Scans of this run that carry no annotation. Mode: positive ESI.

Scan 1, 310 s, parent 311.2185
peak_mz	int
291.1646	999

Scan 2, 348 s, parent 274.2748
peak_mz	int
274.2750	999

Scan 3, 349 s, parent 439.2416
peak_mz	int
186.1499	77
254.1367	103
326.1583	999
439.2425	125

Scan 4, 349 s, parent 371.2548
peak_mz	int
186.1499	77
254.1367	103
326.1583	999

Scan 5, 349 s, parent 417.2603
peak_mz	int
186.1499	77
254.1367	103
326.1583	999

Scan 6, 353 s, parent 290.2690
peak_mz	int
242.2484	999

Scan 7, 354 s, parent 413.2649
peak_mz	int
72.0804	59
186.1493	83
254.1364	191
276.1182	39
300.2893	119
354.1888	999

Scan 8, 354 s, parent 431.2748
peak_mz	int
72.0804	59
186.1493	83
254.1364	191
276.1182	39
300.2893	119
354.1888	999

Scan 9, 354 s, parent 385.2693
peak_mz	int
72.0804	59
186.1493	83
254.1364	191
276.1182	39
300.2893	119
354.1888	999

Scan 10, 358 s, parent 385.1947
peak_mz	int
151.0331	999

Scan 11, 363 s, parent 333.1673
peak_mz	int
209.1178	999

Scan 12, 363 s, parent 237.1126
peak_mz	int
209.1178	999

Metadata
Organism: Bacillus
Acquired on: Waters Vion IMS QTof
Preparation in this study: Broth supernatant extracted with ethyl acetate, dried, resuspended in 1:1 acetonitrile:water with 1% formic acid, diluted in methanol, filtered. UPLC BEH C18 reversed phase, low pH, Vion IMS QTof.
Strain: Bacillus phylogenetic group B1
Material: fermentation broth supernatant
Extract: ethyl acetate
Sample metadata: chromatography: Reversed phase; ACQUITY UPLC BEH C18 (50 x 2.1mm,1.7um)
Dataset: Metabolomics and Molecular Networking-Guided Screening of Bacillus-Derived Bioactive Compounds Against a Highly Lethal Vibrio Species
